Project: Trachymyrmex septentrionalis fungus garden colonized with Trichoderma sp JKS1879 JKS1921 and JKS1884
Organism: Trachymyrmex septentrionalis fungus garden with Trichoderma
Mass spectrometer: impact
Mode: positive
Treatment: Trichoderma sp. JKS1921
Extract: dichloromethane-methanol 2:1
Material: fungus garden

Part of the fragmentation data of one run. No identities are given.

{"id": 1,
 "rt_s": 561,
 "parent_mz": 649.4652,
 "MZ": [649.4639, 213.0765, 647.4493, 589.4451, 535.3240, 537.3392, 590.4453, 211.0563, 195.0670, 519.3634, 214.0823, 425.2099, 536.3277, 223.1317, 149.0605, 167.0752, 477.3174, 423.2033, 313.2725, 305.1636, 407.2812, 424.1979],
 "intensity": [100, 88, 53, 28, 25, 16, 13, 12, 12, 12, 11, 11, 10, 9, 9, 9, 9, 9, 8, 8, 7, 7]}

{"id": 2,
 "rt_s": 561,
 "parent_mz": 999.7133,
 "MZ": [911.6296, 498.2912, 413.2393, 296.1953, 300.1559, 912.6246, 999.7153, 711.4089, 335.2159, 823.5383, 499.2878, 523.3280, 381.2508, 639.3901, 429.2602, 893.6127, 739.4828, 211.1432, 608.3764, 599.3823, 181.0484, 445.2484],
 "intensity": [100, 80, 60, 57, 48, 39, 38, 37, 35, 32, 32, 26, 23, 22, 21, 20, 20, 19, 19, 19, 19, 18]}

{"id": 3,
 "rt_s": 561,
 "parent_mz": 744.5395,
 "MZ": [744.5382, 308.1473, 684.5179, 572.3915, 685.5258, 290.1402, 632.4127, 742.5189, 605.5512, 244.1330, 305.1719, 309.1477, 573.3959, 234.1551, 262.1430, 253.1045, 633.4164, 460.2666, 280.1512, 121.1055, 606.5482, 184.0780],
 "intensity": [100, 27, 21, 11, 10, 9, 9, 8, 7, 7, 7, 6, 5, 4, 4, 3, 3, 3, 3, 3, 3, 3]}

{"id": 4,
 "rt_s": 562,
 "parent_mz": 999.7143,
 "MZ": [498.2900, 413.2377, 300.1563, 711.4060, 911.6299, 296.1959, 381.2494, 912.6308, 781.4877, 608.3774, 999.7128, 499.2964, 523.3229, 874.6378, 282.1447, 629.3776, 823.5272, 810.4693, 669.4001, 414.2361, 913.6364, 763.4771],
 "intensity": [100, 77, 52, 50, 45, 45, 36, 29, 28, 25, 25, 23, 22, 22, 21, 20, 19, 15, 15, 14, 14, 14]}

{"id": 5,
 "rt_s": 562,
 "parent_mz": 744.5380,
 "MZ": [744.5373, 308.1499, 684.5149, 572.3890, 605.5515, 685.5271, 632.4146, 742.5215, 244.1357, 606.5540, 262.1452, 251.0937, 290.1400, 133.1059, 280.1556, 573.3943, 305.1716, 149.1358, 253.1061, 119.0892, 635.3796, 460.2643],
 "intensity": [100, 18, 15, 12, 10, 10, 9, 8, 7, 5, 5, 5, 4, 4, 4, 4, 4, 3, 3, 3, 3, 3]}

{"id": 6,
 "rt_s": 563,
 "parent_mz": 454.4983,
 "MZ": [300.3250, 452.5180, 301.3277, 282.3157],
 "intensity": [100, 39, 18, 6]}

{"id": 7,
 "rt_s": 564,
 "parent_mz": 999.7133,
 "MZ": [498.2932, 413.2364, 300.1550, 296.1964, 381.2494, 911.6212, 711.4045, 999.7209, 499.2980, 523.3217, 783.5079, 629.3668, 874.6425, 757.4833, 912.6204, 871.5943, 557.3342, 414.2422, 669.3979, 739.4805, 717.4572, 781.4846],
 "intensity": [100, 53, 51, 49, 42, 39, 32, 31, 27, 25, 22, 22, 21, 21, 20, 19, 19, 19, 18, 18, 18, 17]}

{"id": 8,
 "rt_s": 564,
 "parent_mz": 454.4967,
 "MZ": [300.3252, 452.5162, 301.3290, 282.3186],
 "intensity": [100, 37, 18, 5]}

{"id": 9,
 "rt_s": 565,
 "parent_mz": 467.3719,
 "MZ": [109.1056, 467.3746, 95.0899, 173.1196, 239.2423, 282.3199, 356.3878, 110.1105, 123.1237, 119.0902, 465.5258, 97.0990, 155.1097, 137.1022, 267.2665, 293.2112, 280.2604, 301.0507, 116.0716, 465.2613, 151.1481, 296.3296],
 "intensity": [100, 64, 28, 25, 22, 16, 14, 13, 10, 10, 8, 8, 8, 7, 7, 6, 6, 6, 6, 6, 6, 6]}

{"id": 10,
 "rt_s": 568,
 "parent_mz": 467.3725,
 "MZ": [109.1063, 467.3707, 95.0917, 356.3871, 239.2354, 173.1212, 111.0852, 352.3561, 110.1113, 119.0816, 297.3301, 356.3457, 123.1232, 155.1153, 130.0846, 464.4334, 165.1695, 205.1257, 397.4254, 425.4044, 465.2325, 137.0989],
 "intensity": [100, 48, 27, 25, 20, 14, 13, 13, 12, 11, 9, 9, 9, 9, 8, 8, 7, 7, 7, 7, 7, 6]}

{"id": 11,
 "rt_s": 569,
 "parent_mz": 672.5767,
 "MZ": [545.3807, 546.3842, 339.2862, 207.1005, 337.2745, 340.2949, 263.1217, 657.5107, 211.0593],
 "intensity": [100, 17, 14, 9, 9, 6, 6, 5, 4]}

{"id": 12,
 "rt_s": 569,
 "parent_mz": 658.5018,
 "MZ": [658.5032, 546.3766, 434.2521, 547.3804, 435.2488, 322.1260, 416.2412, 656.4938, 225.0840, 432.2409, 319.2251, 545.3625, 227.0926, 544.3713, 317.2280, 147.1170, 121.1066, 293.1733],
 "intensity": [100, 32, 11, 7, 5, 3, 3, 3, 2, 2, 2, 2, 2, 2, 2, 1, 1, 1]}

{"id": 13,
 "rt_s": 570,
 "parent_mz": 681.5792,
 "MZ": [264.1248, 282.2754, 282.1334, 190.1231, 264.2693, 262.1119, 383.2367, 666.6293, 192.1400, 236.1286, 277.2076, 283.1353, 660.4727, 194.1371, 147.1178, 318.2953, 351.3025, 109.1059, 384.3801, 254.1446, 173.1233, 367.2567],
 "intensity": [100, 43, 41, 19, 17, 16, 16, 13, 10, 10, 10, 9, 9, 8, 8, 8, 8, 7, 7, 7, 7, 7]}

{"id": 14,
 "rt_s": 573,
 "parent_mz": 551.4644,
 "MZ": [551.4616, 296.3295, 356.3878, 267.2681, 295.2238, 297.3372, 548.6037, 300.3220, 534.5928, 268.2720, 256.1303, 284.3323, 324.3686, 272.2924, 299.3040, 285.3289, 298.3118, 535.5945, 301.3318, 532.5740, 310.3434, 239.2368],
 "intensity": [100, 20, 8, 8, 5, 5, 4, 3, 3, 2, 2, 2, 1, 1, 1, 1, 1, 1, 1, 1, 1, 1]}

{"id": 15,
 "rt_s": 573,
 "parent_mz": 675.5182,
 "MZ": [587.4266, 177.0910, 337.2351, 588.4348, 193.1191, 211.0582, 198.0510, 265.1796, 675.5115, 546.4197, 435.3045, 657.5096, 303.1519, 335.2168, 545.3793, 223.1264, 247.1350, 178.0911, 589.4315, 341.3050, 209.1144, 547.4296],
 "intensity": [100, 67, 29, 27, 23, 22, 21, 20, 20, 18, 16, 15, 15, 14, 14, 12, 12, 12, 11, 9, 9, 8]}

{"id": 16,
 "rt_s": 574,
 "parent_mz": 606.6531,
 "MZ": [606.6544, 495.2645, 267.2685, 439.2022, 383.1381, 551.3281, 352.3929, 296.3227, 323.3282, 604.6376, 590.6349, 440.1970, 604.6728, 354.4095, 496.2692, 123.1292, 284.3296, 380.4399, 178.1343, 324.3714, 251.2439, 124.0818],
 "intensity": [100, 11, 9, 8, 7, 7, 6, 5, 4, 4, 4, 3, 3, 3, 2, 2, 2, 2, 2, 2, 2, 2]}

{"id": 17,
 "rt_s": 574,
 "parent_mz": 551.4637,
 "MZ": [551.4635, 296.3321, 267.2661, 356.3864, 256.1293, 297.3346, 295.2225, 548.6124, 534.5999, 282.3108, 284.3328, 535.5981, 300.3223, 298.3468, 257.1279, 268.2761, 341.2175, 355.1964, 285.3353, 270.3174, 296.2349, 111.1211],
 "intensity": [100, 21, 18, 8, 7, 5, 5, 4, 4, 3, 3, 3, 3, 2, 2, 2, 2, 2, 2, 2, 2, 1]}

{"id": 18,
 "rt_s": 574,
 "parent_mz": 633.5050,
 "MZ": [633.5077, 321.2411, 377.2693, 630.3899, 631.3828, 631.4807, 378.2704, 313.2729, 322.2436, 277.2176, 227.1283, 147.1173, 387.2833, 259.2115, 341.2800, 352.3849, 314.2895, 323.3256, 326.3758, 389.2954, 139.0721, 161.1420],
 "intensity": [100, 21, 14, 12, 7, 7, 6, 6, 5, 4, 4, 4, 4, 3, 3, 3, 2, 2, 2, 2, 2, 2]}

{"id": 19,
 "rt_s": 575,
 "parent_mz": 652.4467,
 "MZ": [495.2628, 551.3295, 439.2009, 496.2681, 607.3920, 552.3299, 519.3628, 383.1344, 440.2010, 520.3685, 608.3903, 497.2724, 553.3403, 263.1265, 649.7516, 109.1080, 441.2082],
 "intensity": [100, 55, 50, 36, 29, 28, 23, 16, 13, 12, 11, 7, 6, 6, 5, 4, 4]}

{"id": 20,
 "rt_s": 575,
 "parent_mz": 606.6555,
 "MZ": [606.6562, 495.2620, 296.3287, 439.2042, 383.1370, 267.2687, 440.2047, 352.3948, 284.3382, 551.3237, 604.6576, 323.3354, 496.2585, 384.1365, 297.3398, 590.6534, 169.1567, 354.3757, 603.4412, 604.4843, 123.0840, 310.3356],
 "intensity": [100, 26, 17, 12, 11, 9, 9, 8, 6, 5, 5, 4, 4, 4, 4, 3, 3, 3, 3, 3, 2, 2]}

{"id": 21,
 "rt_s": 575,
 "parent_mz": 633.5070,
 "MZ": [633.5056, 631.4885, 321.2371, 377.2693, 313.2735, 319.2188, 630.3752, 147.1202, 322.2401, 295.2876, 631.3947, 107.0542, 341.3064, 479.3188, 284.3304, 109.1082, 123.1232, 300.3248, 246.2266, 177.1180, 315.2777, 320.2180],
 "intensity": [100, 30, 22, 22, 11, 9, 5, 4, 4, 3, 3, 3, 3, 3, 3, 3, 3, 3, 3, 3, 3, 3]}

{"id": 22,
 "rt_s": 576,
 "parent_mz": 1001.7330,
 "MZ": [1001.7291, 512.3049, 913.6437, 300.1573, 914.6379, 413.2382, 296.1978, 281.1409, 335.2160, 353.1522, 381.2490, 265.1371, 515.3292, 253.0689, 337.1599, 240.0653, 725.4150, 915.6617, 589.3778, 181.0494, 365.2294, 617.4116],
 "intensity": [100, 96, 70, 61, 49, 44, 40, 36, 33, 32, 30, 25, 24, 24, 23, 23, 23, 23, 22, 21, 21, 20]}

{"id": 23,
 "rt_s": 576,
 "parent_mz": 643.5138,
 "MZ": [177.0899, 193.1208, 337.2336, 178.0924, 497.3794, 194.1227, 338.2364],
 "intensity": [100, 47, 33, 10, 8, 7, 6]}

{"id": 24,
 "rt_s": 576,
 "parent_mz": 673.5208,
 "MZ": [177.0903, 193.1216, 547.3928, 337.2380, 265.1802, 173.1185, 587.4269, 338.2321, 178.0894, 497.3816, 342.3012, 425.3172, 247.1453, 198.0536, 671.5694, 109.1107, 145.1036, 383.2444, 189.1234, 149.0987, 545.3846, 203.1411],
 "intensity": [100, 33, 28, 23, 21, 14, 13, 12, 11, 9, 7, 7, 6, 6, 6, 6, 5, 5, 5, 5, 5, 5]}

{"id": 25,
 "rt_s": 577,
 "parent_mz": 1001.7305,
 "MZ": [913.6448, 1001.7313, 629.3658, 914.6483, 413.2353, 405.2219, 871.5867, 565.3401, 296.1938, 700.4462, 701.4656, 282.1440, 699.4482, 783.4953, 853.5762, 300.1579, 251.1297, 381.2508, 559.3288, 512.3046, 915.6490, 499.3365],
 "intensity": [100, 68, 55, 50, 41, 40, 37, 34, 34, 33, 30, 28, 26, 26, 26, 25, 25, 23, 23, 22, 22, 22]}

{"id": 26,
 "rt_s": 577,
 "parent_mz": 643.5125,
 "MZ": [177.0901, 193.1225, 337.2346, 497.3836, 178.0918, 194.1214, 338.2375, 249.1457],
 "intensity": [100, 59, 41, 17, 11, 8, 6, 4]}

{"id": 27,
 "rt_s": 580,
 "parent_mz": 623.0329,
 "MZ": [623.0333, 540.0066, 477.9884, 393.9687, 558.0164, 455.9868, 475.9915, 331.9578, 415.9726, 541.0038, 457.9821, 351.9603, 620.7123, 413.9687, 309.9509, 291.9406, 329.9614, 391.9751, 269.9366, 289.9459, 333.9489, 478.9929],
 "intensity": [100, 95, 37, 33, 27, 22, 20, 17, 17, 16, 13, 12, 12, 11, 10, 8, 8, 7, 7, 6, 6, 6]}

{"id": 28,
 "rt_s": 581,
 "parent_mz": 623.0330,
 "MZ": [540.0064, 623.0328, 558.0152, 477.9895, 475.9928, 455.9873, 393.9677, 413.9732, 541.0062, 331.9548, 415.9729, 351.9590, 289.9420, 457.9789, 373.9607, 478.9863, 333.9499, 353.9551, 329.9548, 291.9409, 559.0212, 125.9953],
 "intensity": [100, 96, 50, 38, 31, 23, 22, 21, 16, 16, 13, 13, 9, 8, 8, 8, 8, 7, 6, 6, 5, 5]}

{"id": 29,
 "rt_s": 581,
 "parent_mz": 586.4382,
 "MZ": [474.3125, 418.2483, 475.3138, 530.3745, 362.1870, 531.3779, 586.4353, 419.2484, 363.1903],
 "intensity": [100, 47, 33, 27, 11, 11, 11, 10, 4]}

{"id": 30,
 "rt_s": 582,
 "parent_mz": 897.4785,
 "MZ": [563.2252, 619.2853, 675.3521, 620.2996, 163.1157, 564.2233, 415.1747, 149.0630, 621.2973, 620.2559, 676.3603, 107.0542, 677.3705, 205.1191, 219.1739, 123.1211, 380.1596, 362.1613, 445.3230, 565.2203, 275.2005, 315.1304],
 "intensity": [100, 61, 48, 33, 33, 32, 29, 22, 20, 17, 16, 16, 13, 11, 10, 10, 9, 9, 8, 7, 7, 7]}
